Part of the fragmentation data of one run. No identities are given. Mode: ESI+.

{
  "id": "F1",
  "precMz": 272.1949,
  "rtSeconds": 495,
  "ions": {"120.0384": 6,"130.0654": 7,"132.0795": 5,"159.0680": 42,"160.0658": 6,"161.0835": 6,"168.0746": 6,"169.0760": 7,"172.0730": 5,"173.0862": 7,"175.0560": 9,"184.0734": 28,"185.0809": 24,"186.0836": 14,"186.8856": 6,"188.0757": 7,"198.1041": 6,"199.0951": 6,"200.0947": 8,"212.1084": 6,"270.1853": 37,"272.1956": 100}
}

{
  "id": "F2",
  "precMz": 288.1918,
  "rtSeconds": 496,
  "ions": {"117.0546": 5,"130.0658": 5,"132.0433": 7,"146.0613": 8,"147.0636": 11,"159.0679": 17,"163.0477": 5,"170.0560": 7,"173.0783": 7,"174.0547": 13,"175.0609": 62,"176.0685": 9,"185.0765": 9,"186.0524": 81,"188.0673": 40,"190.0803": 9,"198.0897": 10,"199.0598": 6,"200.0773": 9,"201.0838": 5,"202.0848": 10,"286.1826": 100}
}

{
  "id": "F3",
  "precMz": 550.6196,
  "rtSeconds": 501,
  "ions": {"184.0817": 7,"229.1474": 5,"261.1772": 5,"286.1831": 20,"288.1815": 6,"297.2765": 10,"298.3434": 24,"300.9364": 7,"314.0918": 6,"379.1468": 9,"392.7202": 8,"439.3502": 6,"507.3705": 7,"508.3617": 6,"547.3689": 9,"548.3009": 4,"550.6277": 100}
}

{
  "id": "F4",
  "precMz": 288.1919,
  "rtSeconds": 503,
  "ions": {"105.0551": 5,"146.0585": 10,"147.0683": 11,"158.0622": 4,"159.0670": 10,"162.0544": 3,"172.0766": 6,"174.0543": 4,"175.0631": 39,"176.0640": 8,"177.0754": 4,"183.0712": 3,"184.0730": 4,"186.0549": 25,"187.0629": 4,"188.0702": 10,"189.0770": 9,"198.0901": 3,"200.0728": 4,"270.1846": 4,"286.1790": 46,"288.1947": 100}
}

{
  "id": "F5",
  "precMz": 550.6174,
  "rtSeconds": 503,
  "ions": {"104.9898": 8,"175.0118": 5,"296.3321": 6,"298.3367": 20,"299.3505": 7,"314.2047": 5,"379.1659": 11,"414.1501": 6,"492.1665": 6,"510.3756": 7,"547.3534": 8,"548.6217": 9,"550.6239": 100}
}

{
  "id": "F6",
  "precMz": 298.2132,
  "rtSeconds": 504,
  "ions": {"158.0641": 12,"159.0661": 24,"172.0721": 44,"173.0861": 8,"174.0939": 8,"185.0775": 10,"198.0849": 11,"200.0721": 5,"270.1846": 8,"296.2052": 8,"298.2120": 100}
}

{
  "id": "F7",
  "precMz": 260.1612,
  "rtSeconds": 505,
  "ions": {"105.0293": 2,"120.0458": 3,"146.0618": 11,"147.0635": 13,"148.0664": 2,"158.0645": 3,"159.0663": 9,"160.0657": 3,"161.0488": 2,"162.0595": 2,"172.0865": 3,"174.0524": 2,"175.0609": 32,"176.0674": 13,"184.0775": 3,"186.0607": 3,"188.0725": 12,"200.9076": 2,"201.0826": 2,"202.0875": 2,"203.0909": 2,"260.1630": 100}
}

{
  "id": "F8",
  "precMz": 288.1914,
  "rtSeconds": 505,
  "ions": {"130.0585": 3,"146.0602": 9,"147.0563": 3,"158.0623": 4,"159.0664": 11,"160.0743": 3,"162.0525": 4,"174.0513": 3,"175.0639": 36,"176.0630": 5,"179.7920": 3,"184.0735": 3,"186.0545": 30,"187.0496": 5,"188.0695": 12,"189.0672": 4,"201.0846": 2,"216.1009": 3,"229.0997": 2,"284.9452": 3,"286.1807": 41,"288.1956": 100}
}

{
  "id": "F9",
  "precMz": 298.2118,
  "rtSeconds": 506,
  "ions": {"56.9776": 12,"159.0628": 28,"172.0785": 17,"173.0867": 6,"184.0774": 29,"186.0609": 8,"196.1120": 7,"198.0896": 10,"296.2013": 10,"296.2891": 7,"298.2153": 100}
}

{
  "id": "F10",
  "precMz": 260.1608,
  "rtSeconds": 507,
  "ions": {"146.0583": 12,"147.0660": 20,"148.0633": 4,"158.0547": 4,"159.0666": 28,"160.0829": 4,"162.0509": 12,"173.0818": 6,"175.0627": 100,"176.0654": 7,"186.0873": 14,"187.0675": 6,"188.0713": 12,"189.0757": 9,"190.0809": 8,"198.0813": 5,"202.0877": 5,"251.2720": 5,"258.1542": 8}
}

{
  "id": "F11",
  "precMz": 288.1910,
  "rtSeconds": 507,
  "ions": {"146.0588": 31,"147.0630": 14,"159.0662": 31,"160.0702": 6,"162.0533": 7,"172.0728": 8,"174.0530": 6,"175.0608": 69,"176.0648": 26,"180.0748": 5,"184.0784": 10,"186.0579": 56,"187.0611": 24,"188.0699": 47,"189.0748": 8,"189.1417": 5,"201.0798": 12,"202.0846": 7,"214.0799": 15,"230.1243": 6,"258.1693": 6,"286.1804": 100}
}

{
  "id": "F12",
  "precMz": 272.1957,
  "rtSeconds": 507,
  "ions": {"91.0587": 6,"130.0662": 7,"146.0572": 6,"159.0657": 42,"160.0714": 7,"166.0654": 6,"168.0784": 9,"170.0565": 7,"172.0719": 18,"173.0858": 16,"175.0607": 17,"176.1447": 6,"184.0785": 52,"185.0822": 24,"186.0860": 18,"187.0960": 8,"200.0689": 7,"225.2289": 6,"227.1750": 9,"228.1367": 6,"270.1878": 100,"270.3034": 6}
}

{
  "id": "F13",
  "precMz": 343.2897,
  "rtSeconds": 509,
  "ions": {"183.1757": 18,"240.2324": 100,"241.2374": 20,"242.2332": 5,"290.8518": 5,"296.3016": 4,"312.1205": 5}
}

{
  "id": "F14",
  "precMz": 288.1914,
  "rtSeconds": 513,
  "ions": {"110.0729": 7,"145.0496": 10,"146.0577": 40,"147.0369": 9,"158.0627": 19,"159.0641": 8,"160.0827": 7,"162.0533": 10,"173.1044": 7,"174.0638": 15,"175.0620": 100,"176.0684": 9,"186.0544": 55,"187.0571": 21,"188.0665": 16,"198.0990": 7,"199.0961": 9,"201.0797": 24,"202.0842": 8,"216.1072": 9,"247.1461": 8,"286.1809": 88}
}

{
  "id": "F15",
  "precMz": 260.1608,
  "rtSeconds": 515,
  "ions": {"128.0601": 19,"130.0587": 18,"133.0488": 19,"135.9688": 21,"146.0585": 20,"147.0653": 36,"159.0636": 53,"169.0850": 15,"172.0737": 21,"173.0869": 15,"175.0605": 100,"176.0620": 21,"186.0504": 14,"188.0719": 59,"189.0745": 21,"199.0959": 13,"202.0931": 13,"218.0922": 14}
}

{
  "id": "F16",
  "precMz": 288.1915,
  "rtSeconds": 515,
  "ions": {"116.0432": 3,"146.0569": 16,"147.0600": 4,"154.9866": 5,"159.0712": 7,"160.0665": 5,"172.0653": 4,"175.0654": 28,"184.0824": 8,"186.0556": 17,"187.0579": 6,"188.0694": 23,"190.0893": 3,"214.0864": 3,"233.2480": 6,"240.1319": 3,"268.2614": 4,"286.1805": 32,"288.1916": 100}
}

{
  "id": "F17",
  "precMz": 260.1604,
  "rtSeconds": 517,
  "ions": {"105.0425": 11,"122.0375": 11,"143.0833": 7,"146.0492": 6,"147.0628": 10,"156.0836": 9,"159.0681": 21,"175.0634": 78,"176.0598": 11,"188.0647": 7,"189.0713": 6,"190.0806": 19,"200.1046": 9,"202.0751": 10,"260.1642": 100}
}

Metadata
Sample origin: Pseudomonas aeruginosa
Mass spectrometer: microTOF LC
Strain: PA14
Extract: ethyl acetate/methanol
Genotype: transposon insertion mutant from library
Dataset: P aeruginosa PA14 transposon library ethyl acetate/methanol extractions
